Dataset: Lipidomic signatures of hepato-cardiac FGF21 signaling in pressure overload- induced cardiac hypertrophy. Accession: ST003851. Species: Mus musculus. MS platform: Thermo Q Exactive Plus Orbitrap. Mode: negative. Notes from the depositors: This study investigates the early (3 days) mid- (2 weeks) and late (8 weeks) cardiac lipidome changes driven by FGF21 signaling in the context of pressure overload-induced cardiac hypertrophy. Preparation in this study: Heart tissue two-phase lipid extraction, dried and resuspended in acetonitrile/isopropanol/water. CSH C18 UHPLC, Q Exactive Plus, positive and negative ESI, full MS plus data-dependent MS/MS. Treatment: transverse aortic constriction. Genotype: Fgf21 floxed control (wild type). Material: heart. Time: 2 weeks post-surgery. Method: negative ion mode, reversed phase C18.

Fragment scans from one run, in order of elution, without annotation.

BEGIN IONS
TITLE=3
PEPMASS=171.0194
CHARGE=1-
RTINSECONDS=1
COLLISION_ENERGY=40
69.892 1
92.994 3
102.999 1
104.994 3
115.919 2
127.028 2
127.075 1
142.992 2
151.000 2
171.019 100
END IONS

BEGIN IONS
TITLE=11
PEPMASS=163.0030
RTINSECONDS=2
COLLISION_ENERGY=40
69.903 21
91.018 32
92.994 79
116.919 56
116.927 39
118.991 100
119.049 20
142.992 42
163.002 90
END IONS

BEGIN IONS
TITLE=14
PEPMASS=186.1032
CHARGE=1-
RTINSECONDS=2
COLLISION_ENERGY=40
99.924 8
115.919 6
142.898 2
145.075 8
170.071 22
186.103 100
END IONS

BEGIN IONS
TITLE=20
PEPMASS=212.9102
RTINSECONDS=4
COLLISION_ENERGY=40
68.994 5
112.984 3
118.923 100
144.989 2
164.996 2
192.991 3
212.910 27
END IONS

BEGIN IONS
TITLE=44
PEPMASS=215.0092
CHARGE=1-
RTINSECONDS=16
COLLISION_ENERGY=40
144.008 13
171.019 2
172.003 1
194.987 1
215.010 100
END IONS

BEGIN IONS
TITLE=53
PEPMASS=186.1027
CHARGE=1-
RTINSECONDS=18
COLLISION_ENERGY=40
92.994 2
99.924 11
100.924 2
115.919 7
142.896 3
145.076 6
158.891 3
170.072 16
177.957 2
186.103 100
END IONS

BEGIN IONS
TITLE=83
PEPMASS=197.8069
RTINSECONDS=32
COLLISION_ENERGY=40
160.841 38
162.838 100
197.807 55
END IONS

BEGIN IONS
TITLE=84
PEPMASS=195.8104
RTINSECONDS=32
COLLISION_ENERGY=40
160.841 100
195.810 44
END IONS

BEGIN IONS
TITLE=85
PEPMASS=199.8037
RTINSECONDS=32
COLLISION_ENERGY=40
162.838 100
164.835 93
199.804 77
END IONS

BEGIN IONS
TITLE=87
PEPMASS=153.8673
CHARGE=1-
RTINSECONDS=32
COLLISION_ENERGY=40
118.898 1
153.868 100
END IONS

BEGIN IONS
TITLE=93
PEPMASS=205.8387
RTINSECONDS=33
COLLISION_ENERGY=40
59.975 50
69.816 100
79.330 54
98.052 54
119.974 96
120.482 61
169.570 52
175.396 57
END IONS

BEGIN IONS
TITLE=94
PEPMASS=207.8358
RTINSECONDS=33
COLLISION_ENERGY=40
70.973 17
79.956 48
124.006 100
140.003 25
END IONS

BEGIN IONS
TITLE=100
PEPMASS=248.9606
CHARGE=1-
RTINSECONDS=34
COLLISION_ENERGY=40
112.984 100
END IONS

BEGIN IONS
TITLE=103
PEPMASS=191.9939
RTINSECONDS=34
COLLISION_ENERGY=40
79.956 15
124.006 100
END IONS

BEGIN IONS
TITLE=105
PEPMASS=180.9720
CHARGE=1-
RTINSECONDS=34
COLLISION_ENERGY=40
68.994 5
79.017 5
84.989 3
86.985 3
107.013 3
112.984 100
125.023 8
135.007 12
153.018 4
END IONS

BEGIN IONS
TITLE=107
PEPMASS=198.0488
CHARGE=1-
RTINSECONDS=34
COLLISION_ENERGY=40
88.039 100
112.050 3
130.061 18
174.025 2
183.005 6
END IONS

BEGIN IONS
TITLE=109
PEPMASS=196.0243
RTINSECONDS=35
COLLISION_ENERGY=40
79.017 3
107.012 4
109.028 3
125.023 11
135.007 30
153.018 15
181.001 100
196.024 37
END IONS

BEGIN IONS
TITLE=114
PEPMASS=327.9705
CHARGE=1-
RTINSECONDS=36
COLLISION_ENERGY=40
99.924 95
124.006 94
131.984 77
190.893 72
192.816 74
229.143 70
260.076 100
END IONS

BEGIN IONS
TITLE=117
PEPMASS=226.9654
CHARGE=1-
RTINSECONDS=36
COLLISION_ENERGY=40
86.992 5
102.987 30
114.987 4
115.919 3
130.982 100
158.977 74
END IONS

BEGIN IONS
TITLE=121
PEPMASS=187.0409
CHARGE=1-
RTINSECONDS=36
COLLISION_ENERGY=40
71.012 4
99.924 4
115.019 97
117.039 4
125.096 10
131.012 10
143.932 3
159.007 3
159.087 2
187.041 100
END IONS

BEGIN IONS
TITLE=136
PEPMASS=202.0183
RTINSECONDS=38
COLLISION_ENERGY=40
99.924 100
100.924 69
101.923 6
115.919 4
116.927 17
131.914 3
159.893 18
160.892 4
END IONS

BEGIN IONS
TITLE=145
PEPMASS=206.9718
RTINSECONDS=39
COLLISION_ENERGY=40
68.994 5
75.002 27
92.994 14
118.992 72
146.986 6
162.893 21
162.982 100
164.895 77
177.879 8
206.972 24
END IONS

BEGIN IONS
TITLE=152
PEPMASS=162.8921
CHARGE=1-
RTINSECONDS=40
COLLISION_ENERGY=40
92.994 3
104.985 4
106.989 2
116.919 2
118.925 5
118.991 3
132.980 2
134.984 3
145.890 3
162.892 100
END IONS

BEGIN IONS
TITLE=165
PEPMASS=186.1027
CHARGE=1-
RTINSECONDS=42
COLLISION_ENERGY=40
99.924 38
100.924 10
101.923 6
115.919 5
142.897 14
145.077 6
150.933 3
158.892 14
170.072 16
186.103 100
END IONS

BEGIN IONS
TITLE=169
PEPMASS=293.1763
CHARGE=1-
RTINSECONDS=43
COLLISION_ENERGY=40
71.012 9
177.091 6
192.115 9
205.123 9
207.139 9
220.147 69
221.154 100
235.134 8
236.106 94
293.176 13
END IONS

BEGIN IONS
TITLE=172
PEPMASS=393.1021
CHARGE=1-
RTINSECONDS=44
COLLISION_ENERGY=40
99.924 100
115.919 14
116.927 30
131.915 2
142.942 2
171.946 22
320.072 4
393.103 48
END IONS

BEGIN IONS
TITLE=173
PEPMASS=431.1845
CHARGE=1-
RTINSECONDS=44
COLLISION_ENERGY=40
78.957 45
116.927 23
148.999 32
162.853 26
205.160 30
355.170 100
365.173 29
385.181 88
431.187 74
END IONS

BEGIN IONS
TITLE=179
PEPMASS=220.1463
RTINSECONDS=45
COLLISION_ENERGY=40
98.948 4
99.924 2
148.052 10
177.128 1
177.902 1
204.115 1
205.123 27
215.846 10
216.846 1
220.147 100
END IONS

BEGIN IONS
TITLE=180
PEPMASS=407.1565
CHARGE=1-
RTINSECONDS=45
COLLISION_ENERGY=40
116.927 7
190.099 13
220.147 35
250.070 15
276.084 21
278.101 8
304.081 100
307.140 14
321.119 32
361.152 81
END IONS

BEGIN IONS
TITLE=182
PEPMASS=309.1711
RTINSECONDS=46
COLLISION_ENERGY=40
130.982 57
131.983 69
158.977 50
159.979 60
161.096 30
162.104 44
179.107 56
209.155 35
219.175 44
309.176 100
END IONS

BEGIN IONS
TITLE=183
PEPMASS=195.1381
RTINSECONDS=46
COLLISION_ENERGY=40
61.987 4
69.089 5
91.920 4
92.928 13
118.923 4
130.991 18
167.143 4
176.894 5
179.107 4
195.138 100
END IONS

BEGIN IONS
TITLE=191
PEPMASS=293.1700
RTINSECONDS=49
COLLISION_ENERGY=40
71.012 9
127.075 4
177.091 5
192.115 9
205.123 7
207.138 7
220.147 65
221.154 100
235.135 6
236.106 94
END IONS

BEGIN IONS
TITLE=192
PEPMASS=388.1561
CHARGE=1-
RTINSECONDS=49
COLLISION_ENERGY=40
130.982 5
134.036 3
151.027 2
158.977 5
159.979 3
164.034 100
183.017 2
228.066 8
240.067 3
388.157 66
END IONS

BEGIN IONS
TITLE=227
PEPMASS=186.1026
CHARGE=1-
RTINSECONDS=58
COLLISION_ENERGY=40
92.994 3
99.924 16
115.919 5
127.888 8
142.897 4
145.076 4
158.892 4
166.992 3
170.072 20
186.103 100
END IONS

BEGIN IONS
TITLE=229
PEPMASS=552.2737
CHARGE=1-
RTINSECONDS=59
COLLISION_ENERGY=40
59.012 7
78.957 30
140.010 5
168.042 6
224.069 6
229.197 6
242.044 5
242.080 10
283.243 36
327.233 100
END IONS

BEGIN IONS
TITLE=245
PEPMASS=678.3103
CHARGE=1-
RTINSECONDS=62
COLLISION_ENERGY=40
102.987 21
115.919 100
116.927 4
126.951 3
130.982 47
158.976 72
586.203 4
END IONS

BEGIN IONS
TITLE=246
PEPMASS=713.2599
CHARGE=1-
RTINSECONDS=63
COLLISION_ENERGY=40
78.957 35
90.922 31
90.932 72
91.930 85
107.925 23
109.940 32
149.936 100
192.927 19
193.926 50
607.237 24
END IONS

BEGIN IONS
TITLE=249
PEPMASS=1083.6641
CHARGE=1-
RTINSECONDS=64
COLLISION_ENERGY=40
78.957 10
168.042 5
224.071 4
251.836 4
279.232 100
504.309 97
509.161 4
533.223 4
564.329 6
889.670 4
END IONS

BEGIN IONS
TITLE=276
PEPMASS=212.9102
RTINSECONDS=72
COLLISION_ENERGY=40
68.994 4
99.924 3
112.984 4
116.994 4
118.923 100
144.989 4
164.995 3
192.991 9
193.007 2
212.910 25
END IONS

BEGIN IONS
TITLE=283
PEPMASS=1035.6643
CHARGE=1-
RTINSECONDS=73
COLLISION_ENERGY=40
78.957 13
152.995 3
168.042 3
224.070 6
255.233 95
480.309 100
540.332 9
END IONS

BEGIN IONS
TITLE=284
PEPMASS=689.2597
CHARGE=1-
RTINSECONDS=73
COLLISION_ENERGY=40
78.957 28
90.922 46
90.932 70
91.930 97
107.925 24
109.940 30
149.936 100
193.926 47
539.243 16
583.231 20
END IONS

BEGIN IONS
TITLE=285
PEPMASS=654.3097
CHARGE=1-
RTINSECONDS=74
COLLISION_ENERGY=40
99.925 2
102.987 9
115.919 100
116.927 4
130.983 22
158.975 44
END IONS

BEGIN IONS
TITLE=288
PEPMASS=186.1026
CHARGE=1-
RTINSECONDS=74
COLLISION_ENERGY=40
68.960 6
99.924 6
116.995 4
125.097 2
127.888 4
145.076 4
158.892 5
166.991 2
170.071 16
186.103 100
END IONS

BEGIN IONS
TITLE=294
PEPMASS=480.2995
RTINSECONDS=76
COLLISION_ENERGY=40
78.957 17
152.995 2
168.042 3
224.069 8
255.233 100
END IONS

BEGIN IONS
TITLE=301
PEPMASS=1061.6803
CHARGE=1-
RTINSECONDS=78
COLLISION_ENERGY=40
78.958 21
93.899 4
119.147 3
224.069 12
255.233 78
281.248 82
340.828 4
480.310 90
506.324 100
END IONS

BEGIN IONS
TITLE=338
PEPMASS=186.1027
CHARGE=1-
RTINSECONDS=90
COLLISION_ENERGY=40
92.994 2
99.924 11
115.919 7
116.995 4
127.888 3
142.897 4
145.075 3
158.891 3
170.071 20
186.103 100
END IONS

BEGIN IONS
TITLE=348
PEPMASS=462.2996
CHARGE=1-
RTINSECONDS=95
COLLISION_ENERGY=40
78.957 100
121.999 3
140.011 18
152.994 3
183.080 3
196.037 20
265.254 11
402.105 3
462.299 84
END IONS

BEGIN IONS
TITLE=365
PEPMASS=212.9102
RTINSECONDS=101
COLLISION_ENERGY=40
68.994 3
112.984 4
118.923 100
144.990 3
164.996 4
172.985 2
173.000 3
192.990 5
212.910 24
END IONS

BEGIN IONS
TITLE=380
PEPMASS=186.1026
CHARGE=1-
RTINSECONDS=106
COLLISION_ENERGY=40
99.924 11
115.919 5
116.994 3
127.888 4
142.897 4
145.076 6
158.892 3
166.992 3
170.071 21
186.103 100
END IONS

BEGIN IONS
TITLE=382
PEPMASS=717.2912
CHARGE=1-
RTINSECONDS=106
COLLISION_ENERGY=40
78.958 40
90.922 44
90.932 68
91.930 88
107.925 23
109.940 20
149.936 100
193.926 59
224.068 18
611.266 39
END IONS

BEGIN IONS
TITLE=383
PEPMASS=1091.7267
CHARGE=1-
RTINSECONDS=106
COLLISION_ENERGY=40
78.957 13
152.994 2
168.042 2
224.069 7
242.080 2
283.264 84
508.341 100
568.364 8
END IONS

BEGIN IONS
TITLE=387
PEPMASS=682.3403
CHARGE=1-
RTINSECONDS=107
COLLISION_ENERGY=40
99.924 3
102.987 3
115.919 100
130.982 6
158.975 37
END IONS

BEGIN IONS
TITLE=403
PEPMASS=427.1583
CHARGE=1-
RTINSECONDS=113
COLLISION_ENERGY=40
99.924 85
115.919 100
116.927 49
131.914 4
423.127 4
427.159 23
END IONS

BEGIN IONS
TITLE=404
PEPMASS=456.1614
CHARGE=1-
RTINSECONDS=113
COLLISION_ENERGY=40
51.991 4
99.924 100
115.919 44
116.927 15
204.794 4
229.219 4
330.786 5
END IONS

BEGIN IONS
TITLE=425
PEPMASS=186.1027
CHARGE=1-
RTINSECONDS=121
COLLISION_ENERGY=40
92.994 3
99.924 4
115.920 10
116.994 3
127.888 2
145.076 3
158.892 3
166.991 4
170.071 16
186.103 100
END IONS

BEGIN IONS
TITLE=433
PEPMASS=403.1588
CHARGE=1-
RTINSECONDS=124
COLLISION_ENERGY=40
99.924 100
115.919 46
116.927 62
131.915 3
253.017 3
292.039 3
385.148 3
399.129 3
403.159 36
END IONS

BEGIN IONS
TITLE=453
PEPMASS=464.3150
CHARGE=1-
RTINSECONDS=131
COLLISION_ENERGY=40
78.957 100
96.959 3
122.000 3
140.011 24
152.994 3
196.037 24
220.090 2
267.269 23
464.315 94
END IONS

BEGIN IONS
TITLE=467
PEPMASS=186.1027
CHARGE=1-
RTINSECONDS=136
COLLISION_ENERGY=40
99.924 10
100.924 3
101.923 3
115.919 8
116.995 3
142.897 3
145.076 3
158.892 3
170.071 20
186.103 100
END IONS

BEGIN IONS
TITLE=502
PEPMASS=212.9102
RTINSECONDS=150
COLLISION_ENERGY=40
68.994 5
112.984 4
116.994 2
118.923 100
144.990 3
164.996 3
173.002 2
192.990 7
212.911 25
END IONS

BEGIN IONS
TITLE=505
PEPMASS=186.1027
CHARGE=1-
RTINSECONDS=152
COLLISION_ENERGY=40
99.924 11
100.925 3
100.945 3
115.919 8
116.994 4
142.897 4
145.076 6
158.893 4
170.071 16
186.103 100
END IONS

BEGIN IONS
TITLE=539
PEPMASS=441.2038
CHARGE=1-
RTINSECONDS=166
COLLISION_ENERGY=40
254.156 11
278.118 2
294.150 5
333.175 3
348.200 3
350.178 2
360.995 2
381.209 2
384.134 5
441.204 100
END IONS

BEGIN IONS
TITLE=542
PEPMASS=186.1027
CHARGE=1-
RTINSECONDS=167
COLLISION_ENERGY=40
59.930 2
70.073 2
99.924 13
115.919 8
116.994 4
142.897 3
145.076 5
158.892 4
170.071 17
186.103 100
END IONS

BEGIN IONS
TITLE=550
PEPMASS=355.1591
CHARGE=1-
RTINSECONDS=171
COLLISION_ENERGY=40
68.901 2
68.905 3
99.924 50
115.919 33
116.927 100
118.923 3
210.997 3
231.006 4
311.170 3
355.159 80
END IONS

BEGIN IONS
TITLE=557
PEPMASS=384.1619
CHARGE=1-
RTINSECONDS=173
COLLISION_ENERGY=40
99.924 100
115.919 63
116.927 81
145.064 4
255.233 24
355.158 9
358.185 10
369.262 5
374.079 6
384.163 5
END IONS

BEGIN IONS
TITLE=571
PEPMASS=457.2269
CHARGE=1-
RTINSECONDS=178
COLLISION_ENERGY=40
99.924 6
115.919 100
116.927 7
172.954 5
457.227 5
END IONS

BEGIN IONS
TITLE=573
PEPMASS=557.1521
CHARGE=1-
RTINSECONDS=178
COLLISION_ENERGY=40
99.924 50
116.927 6
199.851 5
200.858 100
END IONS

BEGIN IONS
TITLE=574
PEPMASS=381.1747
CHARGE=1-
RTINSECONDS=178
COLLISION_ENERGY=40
99.924 57
115.919 39
116.927 100
252.990 2
381.175 78
END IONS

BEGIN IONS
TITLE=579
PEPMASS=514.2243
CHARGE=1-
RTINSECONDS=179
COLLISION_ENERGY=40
99.924 100
115.919 32
116.927 28
156.894 13
185.962 69
283.265 11
424.232 19
END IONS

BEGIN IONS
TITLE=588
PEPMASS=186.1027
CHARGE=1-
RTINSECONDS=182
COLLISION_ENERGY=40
92.994 3
99.924 3
115.919 19
116.994 4
127.888 5
145.076 5
158.893 3
166.992 5
170.071 20
186.103 100
END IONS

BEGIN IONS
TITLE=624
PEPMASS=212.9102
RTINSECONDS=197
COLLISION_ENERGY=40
68.994 5
99.924 2
112.984 6
118.923 100
144.989 3
164.995 2
173.001 2
192.990 6
212.910 24
END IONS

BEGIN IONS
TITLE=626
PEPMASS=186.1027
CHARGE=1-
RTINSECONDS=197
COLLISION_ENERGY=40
61.987 3
99.924 9
101.922 3
115.919 12
116.994 3
142.897 3
145.076 6
158.892 4
170.072 19
186.103 100
END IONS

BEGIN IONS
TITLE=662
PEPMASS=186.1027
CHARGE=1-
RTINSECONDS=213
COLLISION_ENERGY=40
61.987 2
99.924 12
100.924 3
100.945 3
115.919 12
145.076 5
158.892 4
169.046 2
170.071 21
186.103 100
END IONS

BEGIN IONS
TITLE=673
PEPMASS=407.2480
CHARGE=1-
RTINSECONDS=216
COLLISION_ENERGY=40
121.031 4
147.084 6
319.123 3
321.138 2
361.171 2
363.186 100
407.248 6
END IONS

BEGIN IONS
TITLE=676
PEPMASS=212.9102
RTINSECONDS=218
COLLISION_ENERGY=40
68.994 5
112.984 5
116.994 3
118.923 100
144.989 3
152.995 2
164.996 2
192.990 9
193.007 3
212.910 26
END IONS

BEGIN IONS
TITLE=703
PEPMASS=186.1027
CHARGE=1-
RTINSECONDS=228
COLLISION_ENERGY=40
61.987 3
99.924 10
115.919 16
116.994 4
142.897 4
145.076 5
158.892 5
166.991 3
170.072 17
186.103 100
END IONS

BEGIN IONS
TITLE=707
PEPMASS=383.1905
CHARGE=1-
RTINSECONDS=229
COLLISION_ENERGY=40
99.924 60
115.919 37
116.927 100
131.914 2
190.992 2
383.191 100
END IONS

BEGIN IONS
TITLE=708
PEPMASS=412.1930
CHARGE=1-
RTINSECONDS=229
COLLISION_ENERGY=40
59.919 3
99.924 100
115.919 35
116.927 51
131.914 5
199.850 4
283.264 23
383.194 4
386.214 10
412.195 8
END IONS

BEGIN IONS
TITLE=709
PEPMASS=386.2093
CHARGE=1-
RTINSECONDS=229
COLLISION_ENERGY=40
80.078 2
99.924 56
109.896 2
115.919 36
116.927 100
122.948 2
169.162 3
199.850 5
386.210 91
END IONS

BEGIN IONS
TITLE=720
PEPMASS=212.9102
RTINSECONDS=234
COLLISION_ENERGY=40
68.994 5
112.984 4
118.923 100
128.994 3
144.990 4
164.996 3
172.985 3
192.990 11
193.007 2
212.910 27
END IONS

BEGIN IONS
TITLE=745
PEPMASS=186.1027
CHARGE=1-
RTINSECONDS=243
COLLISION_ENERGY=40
70.069 3
85.041 2
99.924 14
100.925 2
115.919 21
127.888 3
142.896 3
145.076 6
170.071 21
186.103 100
END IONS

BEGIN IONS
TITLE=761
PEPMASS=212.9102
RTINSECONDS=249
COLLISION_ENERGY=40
68.994 5
99.924 2
112.984 5
116.994 3
118.923 100
144.989 4
164.996 4
172.984 2
192.990 6
212.910 26
END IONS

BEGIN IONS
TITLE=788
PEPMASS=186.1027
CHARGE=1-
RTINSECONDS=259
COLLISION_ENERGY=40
61.987 3
99.924 13
100.945 3
101.923 3
115.919 19
142.897 3
145.076 3
158.892 3
170.072 20
186.103 100
END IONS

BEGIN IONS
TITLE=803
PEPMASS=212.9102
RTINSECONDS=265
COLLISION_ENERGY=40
68.994 5
112.984 6
116.994 3
118.923 100
144.990 3
164.996 4
192.991 8
193.008 2
212.911 24
END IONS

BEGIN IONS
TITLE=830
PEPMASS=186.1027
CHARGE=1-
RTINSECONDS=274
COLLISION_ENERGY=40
92.994 3
99.924 15
115.919 21
116.994 3
127.888 4
145.076 5
158.892 3
166.991 3
170.071 18
186.103 100
END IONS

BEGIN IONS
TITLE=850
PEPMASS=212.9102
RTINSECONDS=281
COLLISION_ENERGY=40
68.994 4
112.984 3
116.995 3
118.923 100
144.990 4
164.996 3
173.002 2
192.991 6
212.910 24
END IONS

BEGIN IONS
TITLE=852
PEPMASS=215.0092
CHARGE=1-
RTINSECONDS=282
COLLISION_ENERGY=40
115.920 2
116.994 2
120.921 2
128.994 3
144.008 10
166.991 6
171.019 2
194.987 7
195.005 3
215.010 100
END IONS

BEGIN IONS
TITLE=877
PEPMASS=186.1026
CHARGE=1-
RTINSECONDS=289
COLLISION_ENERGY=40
99.924 13
100.924 3
115.919 18
116.994 3
127.888 4
142.897 4
145.076 5
158.892 3
170.071 19
186.103 100
END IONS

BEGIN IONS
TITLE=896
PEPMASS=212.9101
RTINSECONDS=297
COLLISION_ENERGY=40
68.994 4
112.984 5
116.995 4
118.923 100
144.989 4
152.995 2
164.996 3
192.990 9
193.007 2
212.910 25
END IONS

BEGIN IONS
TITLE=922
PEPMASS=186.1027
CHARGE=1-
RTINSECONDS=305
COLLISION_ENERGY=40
99.924 8
115.919 9
116.994 4
127.888 5
142.897 3
145.076 4
158.892 3
166.991 3
170.072 20
186.103 100
END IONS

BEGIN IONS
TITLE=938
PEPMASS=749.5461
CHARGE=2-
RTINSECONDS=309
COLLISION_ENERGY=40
168.042 40
227.202 11
228.205 8
253.218 8
254.221 7
558.718 3
621.422 4
689.522 100
1236.165 3
1356.451 3
END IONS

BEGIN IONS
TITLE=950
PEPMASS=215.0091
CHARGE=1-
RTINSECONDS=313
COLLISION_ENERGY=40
99.924 3
115.919 3
116.994 5
120.921 4
128.994 5
144.008 16
166.992 7
194.987 11
195.007 4
215.010 100
END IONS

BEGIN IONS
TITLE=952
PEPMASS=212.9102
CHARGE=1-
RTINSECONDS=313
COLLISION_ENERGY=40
68.994 4
112.984 4
116.994 6
118.923 100
144.989 5
164.996 5
172.985 4
173.002 4
192.990 11
212.911 26
END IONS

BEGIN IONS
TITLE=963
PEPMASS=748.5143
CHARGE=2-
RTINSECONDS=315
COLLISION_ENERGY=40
168.042 6
225.186 8
227.201 77
227.223 5
253.217 53
293.337 4
467.694 4
688.492 100
748.523 5
1043.071 5
END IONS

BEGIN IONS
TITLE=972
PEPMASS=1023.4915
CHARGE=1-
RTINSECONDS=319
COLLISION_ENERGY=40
89.924 20
90.922 53
90.932 98
91.930 100
107.925 28
109.941 26
147.920 20
149.936 98
192.928 23
193.926 67
END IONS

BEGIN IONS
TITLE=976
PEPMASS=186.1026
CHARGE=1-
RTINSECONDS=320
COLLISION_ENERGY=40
97.930 2
99.924 3
116.994 4
142.897 3
145.076 3
150.932 2
158.893 4
170.071 19
186.103 100
END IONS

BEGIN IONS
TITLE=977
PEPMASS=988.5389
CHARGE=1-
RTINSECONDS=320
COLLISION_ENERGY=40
99.924 3
115.919 100
116.927 3
158.975 27
END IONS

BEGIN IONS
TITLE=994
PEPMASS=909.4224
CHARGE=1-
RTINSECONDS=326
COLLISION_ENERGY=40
78.957 100
149.837 9
196.038 17
253.218 13
270.967 10
509.192 13
525.193 11
553.186 31
817.422 21
828.168 12
END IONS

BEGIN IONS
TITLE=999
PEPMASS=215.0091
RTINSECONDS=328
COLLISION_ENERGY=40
116.994 5
128.994 4
131.010 2
144.008 15
147.005 3
166.991 7
172.003 3
194.987 9
195.007 5
215.010 100
END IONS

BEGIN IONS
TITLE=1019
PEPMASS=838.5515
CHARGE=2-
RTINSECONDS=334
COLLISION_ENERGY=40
241.217 23
242.221 19
243.223 4
283.243 6
327.233 10
328.236 18
329.241 7
776.526 5
777.533 7
778.532 100
END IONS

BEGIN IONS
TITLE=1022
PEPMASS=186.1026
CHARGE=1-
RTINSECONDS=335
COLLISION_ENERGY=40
99.924 7
115.919 7
116.994 5
127.888 4
142.897 3
145.076 4
158.892 4
166.992 4
170.071 17
186.103 100
END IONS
